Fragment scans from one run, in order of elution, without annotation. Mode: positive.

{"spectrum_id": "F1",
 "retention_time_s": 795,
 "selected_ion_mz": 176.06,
 "peaks": [[55.0563,1000],[56.9664,226],[93.9046,435]]}

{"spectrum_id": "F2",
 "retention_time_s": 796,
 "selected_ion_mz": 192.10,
 "peaks": [[77.0346,642],[79.0503,867],[91.0568,931],[105.0683,1000],[122.0987,809],[149.1286,298]]}

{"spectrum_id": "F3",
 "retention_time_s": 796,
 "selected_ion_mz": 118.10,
 "peaks": [[55.9334,65],[58.0652,1000],[59.0736,208],[59.9294,130],[61.9266,92],[72.9356,105],[76.9322,181],[89.9386,69]]}

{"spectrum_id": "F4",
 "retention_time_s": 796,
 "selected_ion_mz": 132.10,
 "peaks": [[55.9329,46],[61.9248,121],[62.9282,1000],[63.9255,98],[71.9292,130],[72.9371,53],[86.0944,57],[90.9010,59],[102.9522,187],[103.9483,63],[103.9528,287],[103.9629,94]]}

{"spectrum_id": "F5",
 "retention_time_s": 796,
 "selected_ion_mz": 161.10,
 "peaks": [[57.9320,194],[72.9582,54],[77.0358,754],[79.0548,340],[90.0504,181],[91.0559,638],[105.0688,489],[115.0537,280],[116.0557,274],[119.0867,420],[133.0606,73],[133.0705,220],[133.1030,220],[146.0837,1000]]}

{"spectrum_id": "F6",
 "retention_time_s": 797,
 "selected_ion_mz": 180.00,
 "peaks": [[97.9651,560],[108.0781,588],[139.0063,1000]]}

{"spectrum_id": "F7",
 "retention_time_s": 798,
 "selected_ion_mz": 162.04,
 "peaks": [[57.9346,87],[70.0642,220],[73.0273,1000],[79.0552,81],[116.0690,283],[146.1006,165]]}

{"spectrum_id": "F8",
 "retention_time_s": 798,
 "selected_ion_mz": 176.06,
 "peaks": [[57.9356,150],[81.9585,537],[91.0537,565],[93.9022,766],[134.9314,688],[146.1032,716],[147.0911,719],[160.1064,1000]]}

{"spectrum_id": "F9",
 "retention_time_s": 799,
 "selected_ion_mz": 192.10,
 "peaks": [[77.0425,489],[79.0558,372],[105.0639,1000],[136.1207,650]]}

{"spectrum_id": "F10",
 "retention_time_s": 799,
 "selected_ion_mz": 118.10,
 "peaks": [[57.9351,43],[58.0649,1000],[59.0734,220],[59.9286,225],[61.9249,83],[72.9347,229],[76.9323,123]]}

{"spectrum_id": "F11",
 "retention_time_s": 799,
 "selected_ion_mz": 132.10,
 "peaks": [[61.9282,73],[62.9284,1000],[72.9382,35],[102.9542,105],[103.9547,147]]}

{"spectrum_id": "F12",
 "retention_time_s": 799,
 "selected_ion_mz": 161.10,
 "peaks": [[77.0347,239],[91.0496,347],[105.0689,311],[115.0473,520],[119.0849,265],[119.0952,198],[133.0613,210],[146.0812,696],[161.1015,1000]]}

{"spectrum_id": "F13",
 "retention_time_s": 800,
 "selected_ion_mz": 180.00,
 "peaks": [[65.0370,522],[98.9640,644],[106.0711,1000],[108.0795,336]]}

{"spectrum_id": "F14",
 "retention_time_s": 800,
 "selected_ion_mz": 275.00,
 "peaks": [[69.0705,88],[79.0489,76],[91.0543,208],[97.1048,84],[125.0950,143],[129.0675,72],[133.0978,147],[161.1270,81],[171.1044,389],[172.1087,153],[173.1418,84],[191.1028,147],[215.8558,125],[221.1539,95],[233.1533,65],[239.1608,99],[257.1752,1000],[258.1772,393]]}

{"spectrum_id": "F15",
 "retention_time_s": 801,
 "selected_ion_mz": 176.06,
 "peaks": [[92.9008,427],[145.0906,1000]]}

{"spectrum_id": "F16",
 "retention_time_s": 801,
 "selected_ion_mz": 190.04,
 "peaks": [[148.9046,1000]]}

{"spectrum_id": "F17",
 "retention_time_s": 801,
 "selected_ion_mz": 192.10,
 "peaks": [[68.0525,669],[93.0683,391],[120.0780,1000],[134.0940,470]]}

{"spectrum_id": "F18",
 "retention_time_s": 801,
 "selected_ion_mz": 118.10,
 "peaks": [[58.0648,1000],[58.9476,63],[59.0725,265],[59.0812,42],[59.9291,134],[61.9249,108],[71.9291,62],[72.9355,171],[76.9307,73],[76.9366,48]]}

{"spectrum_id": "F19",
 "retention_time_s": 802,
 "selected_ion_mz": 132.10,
 "peaks": [[61.9275,47],[62.9283,1000],[102.9542,91],[103.9536,368],[103.9633,138]]}

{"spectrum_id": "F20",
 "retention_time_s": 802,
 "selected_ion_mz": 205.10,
 "peaks": [[67.0559,84],[77.0367,90],[81.0710,46],[105.0653,53],[107.0839,80],[119.0844,112],[121.1000,57],[123.0795,1000],[129.0707,190],[149.1362,126]]}

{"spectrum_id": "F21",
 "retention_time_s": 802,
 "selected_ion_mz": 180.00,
 "peaks": [[79.0527,271],[120.0825,1000],[134.8912,353]]}

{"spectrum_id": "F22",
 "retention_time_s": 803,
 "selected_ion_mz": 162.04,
 "peaks": [[57.9363,98],[70.0659,177],[73.0269,1000],[98.9588,96],[99.9685,192],[115.9670,138],[116.0725,294]]}

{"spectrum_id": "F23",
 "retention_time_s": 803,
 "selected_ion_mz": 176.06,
 "peaks": [[77.0383,347],[91.0511,377],[131.0734,151],[160.1091,1000]]}

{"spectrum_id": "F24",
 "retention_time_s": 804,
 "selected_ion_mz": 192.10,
 "peaks": [[192.1775,1000]]}

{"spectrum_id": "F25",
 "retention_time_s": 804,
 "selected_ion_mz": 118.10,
 "peaks": [[55.9371,55],[58.0648,1000],[59.0734,237],[59.9300,86],[61.9276,58],[71.9247,50],[72.9380,133],[76.9318,144]]}

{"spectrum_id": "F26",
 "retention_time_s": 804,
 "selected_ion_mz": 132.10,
 "peaks": [[61.9252,150],[62.9289,1000],[63.9265,76],[90.9037,61],[103.9570,557]]}

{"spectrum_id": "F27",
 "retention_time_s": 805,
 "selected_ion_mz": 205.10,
 "peaks": [[67.0524,78],[77.0364,56],[93.0711,76],[105.0712,33],[117.0706,129],[123.0807,1000],[131.0888,36],[149.0553,77],[187.1524,108]]}

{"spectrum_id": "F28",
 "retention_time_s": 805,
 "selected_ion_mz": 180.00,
 "peaks": [[67.0510,215],[73.0318,149],[108.0770,1000]]}

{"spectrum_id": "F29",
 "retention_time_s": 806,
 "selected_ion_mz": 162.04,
 "peaks": [[55.0598,56],[57.9321,77],[70.0621,148],[73.0284,1000],[91.0492,48],[99.9708,202],[116.0695,412],[131.0768,87],[144.0666,91]]}

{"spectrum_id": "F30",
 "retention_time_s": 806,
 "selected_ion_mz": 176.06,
 "peaks": [[160.1209,1000]]}

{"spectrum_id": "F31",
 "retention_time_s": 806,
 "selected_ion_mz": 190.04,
 "peaks": [[148.8969,1000]]}

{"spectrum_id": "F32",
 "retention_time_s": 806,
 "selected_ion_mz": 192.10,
 "peaks": [[91.0556,415],[119.0508,633],[132.0904,1000]]}

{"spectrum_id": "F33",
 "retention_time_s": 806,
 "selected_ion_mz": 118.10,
 "peaks": [[55.9320,51],[58.0644,1000],[59.0724,185],[59.9294,72],[61.9270,87],[72.9356,123],[72.9419,43],[76.9322,119]]}

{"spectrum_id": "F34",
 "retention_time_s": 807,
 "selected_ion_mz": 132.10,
 "peaks": [[61.9270,184],[62.9280,1000],[63.9261,31],[71.9286,99],[90.9027,124],[102.9580,53],[103.9557,267]]}

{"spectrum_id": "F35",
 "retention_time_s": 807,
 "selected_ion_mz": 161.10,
 "peaks": [[79.0561,197],[91.0542,1000],[105.0714,650],[115.0468,317],[117.0714,559],[119.0847,725],[133.0674,894],[133.0966,255],[145.0781,89]]}

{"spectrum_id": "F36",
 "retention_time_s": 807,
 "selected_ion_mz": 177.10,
 "peaks": [[77.0410,339],[91.0564,184],[93.0338,373],[93.0692,373],[94.8958,691],[106.0605,265],[107.0863,1000],[115.0513,553],[149.0261,630]]}

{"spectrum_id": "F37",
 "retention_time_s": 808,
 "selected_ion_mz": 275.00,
 "peaks": [[67.0574,198],[91.0506,154],[95.0832,118],[119.0888,395],[133.0999,279],[135.1183,187],[136.9873,141],[147.1156,195],[149.0640,196],[159.0813,102],[159.1130,305],[171.1040,105],[177.1199,375],[184.0785,164],[215.1762,236],[240.0971,312],[247.2023,664],[257.1739,1000]]}

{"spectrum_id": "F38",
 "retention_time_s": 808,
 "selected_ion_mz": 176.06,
 "peaks": [[148.1232,1000]]}

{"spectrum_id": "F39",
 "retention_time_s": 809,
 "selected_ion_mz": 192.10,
 "peaks": [[192.1096,160],[192.1409,1000]]}

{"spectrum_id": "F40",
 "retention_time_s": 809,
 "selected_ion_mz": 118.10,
 "peaks": [[55.9344,32],[58.0654,1000],[59.0722,322],[59.9310,233],[61.9290,101],[71.9297,36],[72.9364,182],[76.9307,209],[89.9393,182]]}

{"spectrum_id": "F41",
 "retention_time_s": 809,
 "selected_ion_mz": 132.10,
 "peaks": [[61.9280,106],[62.9291,1000],[90.9033,116],[103.9550,408]]}

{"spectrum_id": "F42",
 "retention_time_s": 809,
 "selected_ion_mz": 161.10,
 "peaks": [[57.9341,590],[65.0392,1000],[77.0419,544],[79.0527,138],[91.0550,887],[105.0739,159],[133.0701,358],[145.0743,373],[146.0845,937]]}

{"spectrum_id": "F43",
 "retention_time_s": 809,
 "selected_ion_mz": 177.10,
 "peaks": [[57.9325,93],[65.0393,297],[72.9394,52],[77.0370,269],[91.0550,469],[94.8985,239],[121.0266,371],[121.0350,135],[133.0986,71],[135.1231,285],[135.9292,966],[149.0225,1000],[149.0305,300]]}

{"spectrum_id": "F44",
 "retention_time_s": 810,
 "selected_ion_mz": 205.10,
 "peaks": [[57.9308,83],[91.0543,78],[93.0695,39],[95.0867,40],[107.0575,56],[123.0797,1000],[135.1182,63]]}

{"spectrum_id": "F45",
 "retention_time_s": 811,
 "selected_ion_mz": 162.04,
 "peaks": [[70.0638,172],[73.0291,1000],[74.9399,51],[91.0512,84],[98.9585,117],[116.0696,222],[146.0957,320]]}

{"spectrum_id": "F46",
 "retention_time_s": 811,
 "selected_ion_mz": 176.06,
 "peaks": [[77.0353,1000],[92.0581,291],[92.9038,585]]}

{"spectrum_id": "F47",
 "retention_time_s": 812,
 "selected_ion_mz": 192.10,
 "peaks": [[55.0529,187],[67.0570,310],[79.0554,561],[91.0552,121],[92.0551,364],[117.0707,273],[122.1065,140],[149.0942,463],[174.1359,1000]]}

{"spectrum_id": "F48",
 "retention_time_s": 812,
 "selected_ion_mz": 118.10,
 "peaks": [[58.0653,1000],[59.0730,344],[59.9303,169],[61.9270,84],[71.9283,76],[72.9370,77],[76.9311,98]]}

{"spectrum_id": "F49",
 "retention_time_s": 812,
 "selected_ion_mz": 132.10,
 "peaks": [[55.9340,85],[62.9286,1000],[63.9272,57],[90.9001,189],[103.9509,87],[103.9569,147]]}

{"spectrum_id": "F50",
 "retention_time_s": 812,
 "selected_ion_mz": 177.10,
 "peaks": [[55.0555,117],[57.9358,239],[65.0406,84],[77.0372,138],[79.0535,140],[81.0686,188],[94.8964,561],[107.0812,54],[121.0288,230],[129.0765,119],[135.9293,763],[149.0221,1000]]}

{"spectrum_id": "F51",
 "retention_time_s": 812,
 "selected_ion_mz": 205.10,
 "peaks": [[67.0538,48],[91.0520,43],[107.0819,61],[108.0547,46],[115.0528,32],[123.0788,1000],[149.0278,36],[173.0222,77]]}

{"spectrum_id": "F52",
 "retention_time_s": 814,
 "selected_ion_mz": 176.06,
 "peaks": [[79.0568,703],[160.1174,1000]]}

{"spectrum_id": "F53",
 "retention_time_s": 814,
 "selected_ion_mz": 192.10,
 "peaks": [[91.0547,237],[94.0756,362],[103.0520,379],[105.0736,127],[106.0751,512],[115.0612,133],[122.1059,275],[131.0890,285],[132.0921,1000],[134.0943,576],[149.0955,455],[174.1325,328]]}

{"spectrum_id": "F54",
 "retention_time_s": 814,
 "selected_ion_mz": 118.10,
 "peaks": [[57.9340,230],[58.0656,1000],[59.0736,270],[59.0875,48],[59.9305,177],[61.9274,118],[72.9375,121],[76.9331,240],[89.9382,45]]}

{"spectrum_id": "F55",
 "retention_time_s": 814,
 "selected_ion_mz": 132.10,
 "peaks": [[55.9348,65],[61.9285,68],[62.9286,1000],[63.9254,46],[90.9046,82],[102.9538,117],[103.9535,366]]}

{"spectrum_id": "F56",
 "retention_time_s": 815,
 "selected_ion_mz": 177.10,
 "peaks": [[59.9265,57],[67.0528,120],[77.0365,289],[91.0574,279],[94.8971,214],[94.9033,427],[107.0857,76],[121.0957,402],[135.1203,255],[135.9275,341],[149.0246,1000]]}

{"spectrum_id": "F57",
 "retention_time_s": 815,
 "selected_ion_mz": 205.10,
 "peaks": [[67.0551,70],[91.0534,35],[93.0720,65],[105.0758,63],[107.0901,38],[123.0812,1000],[149.0202,90],[163.9698,31]]}

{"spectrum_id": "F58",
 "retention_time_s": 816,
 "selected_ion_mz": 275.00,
 "peaks": [[69.0709,129],[97.1007,115],[118.9208,127],[119.0863,213],[124.9970,196],[125.0965,401],[128.0667,221],[131.0801,134],[167.0834,151],[171.0985,739],[175.0726,206],[178.9167,209],[207.0010,168],[215.1804,114],[217.1191,172],[237.9933,601],[257.1854,1000],[257.2228,125]]}

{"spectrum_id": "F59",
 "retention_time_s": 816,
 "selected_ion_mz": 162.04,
 "peaks": [[57.9351,174],[58.9441,44],[70.0651,36],[72.0441,49],[73.0285,1000],[99.9678,115],[116.0693,390],[117.0615,124],[131.0711,246],[144.0648,103],[146.0957,242]]}

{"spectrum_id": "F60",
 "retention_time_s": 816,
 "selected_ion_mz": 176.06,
 "peaks": [[91.0544,553],[117.0668,941],[130.0726,661],[132.0822,1000]]}

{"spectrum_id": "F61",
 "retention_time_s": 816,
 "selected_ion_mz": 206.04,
 "peaks": [[91.0518,675],[123.0778,1000],[124.0891,984],[171.1142,231]]}

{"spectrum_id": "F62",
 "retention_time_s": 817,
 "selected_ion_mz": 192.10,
 "peaks": [[67.0565,414],[79.0496,150],[82.0706,305],[94.0733,653],[107.0804,697],[131.0816,193],[132.0944,774],[174.1403,1000]]}

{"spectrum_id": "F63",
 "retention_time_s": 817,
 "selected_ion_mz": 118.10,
 "peaks": [[57.9333,32],[58.0647,1000],[59.0718,296],[59.9290,271],[61.9266,136],[61.9370,40],[71.9303,129],[72.9399,80],[76.9322,166],[80.0474,61]]}

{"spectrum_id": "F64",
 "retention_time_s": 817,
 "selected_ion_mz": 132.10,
 "peaks": [[61.9275,50],[62.9291,1000],[77.0389,56],[90.9040,227],[103.9560,437]]}

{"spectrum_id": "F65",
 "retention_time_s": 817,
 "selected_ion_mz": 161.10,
 "peaks": [[77.0381,465],[79.0572,146],[81.0749,198],[91.0526,1000],[93.0677,159],[103.0549,223],[105.0688,509],[115.0569,536],[117.0711,89],[119.0776,180],[119.0938,240],[131.0883,283],[133.0647,316],[143.0821,197],[145.0797,198]]}

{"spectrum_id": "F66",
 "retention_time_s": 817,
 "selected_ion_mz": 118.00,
 "peaks": [[58.0635,1000],[58.9411,38],[59.0735,236],[59.9289,130],[59.9366,51],[61.9281,162],[72.9374,56],[76.9332,131],[100.9561,50]]}

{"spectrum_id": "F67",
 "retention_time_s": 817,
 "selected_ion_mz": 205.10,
 "peaks": [[55.0548,69],[67.0537,95],[79.0515,41],[95.0465,45],[95.0864,45],[105.0651,274],[107.0453,48],[117.0699,126],[123.0810,1000],[131.0845,107],[149.0226,284]]}

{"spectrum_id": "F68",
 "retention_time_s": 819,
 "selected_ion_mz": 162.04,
 "peaks": [[73.0284,1000],[92.0596,84],[116.0694,735],[117.0747,47],[120.0879,128]]}

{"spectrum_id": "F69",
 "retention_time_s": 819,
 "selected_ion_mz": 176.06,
 "peaks": [[92.0544,932],[93.8979,627],[134.1022,1000]]}

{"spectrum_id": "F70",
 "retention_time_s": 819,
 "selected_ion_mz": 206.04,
 "peaks": [[67.0535,441],[86.0951,167],[123.0770,598],[124.0813,1000],[160.0895,227],[160.1047,909]]}

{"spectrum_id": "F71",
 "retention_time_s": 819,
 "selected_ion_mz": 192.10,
 "peaks": [[77.0358,399],[92.0569,873],[131.0807,694],[136.0850,177],[174.1398,1000]]}

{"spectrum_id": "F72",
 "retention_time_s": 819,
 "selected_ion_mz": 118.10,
 "peaks": [[58.0645,1000],[59.0713,341],[59.9290,68],[61.9273,226],[76.9318,220]]}

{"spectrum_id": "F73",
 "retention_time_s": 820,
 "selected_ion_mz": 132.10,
 "peaks": [[62.9286,1000],[90.9073,92],[103.9534,284]]}

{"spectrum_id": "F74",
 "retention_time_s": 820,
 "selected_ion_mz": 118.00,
 "peaks": [[57.9341,39],[58.0648,1000],[59.0727,256],[59.9287,239],[61.9265,53],[72.0765,72],[72.9393,116],[76.9328,265],[98.9557,67]]}

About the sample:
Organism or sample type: Mus musculus
MS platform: ABI Sciex 5600 TripleTOF
Genotype: wild type
Treatment: none (chow diet)
Material: serum
Run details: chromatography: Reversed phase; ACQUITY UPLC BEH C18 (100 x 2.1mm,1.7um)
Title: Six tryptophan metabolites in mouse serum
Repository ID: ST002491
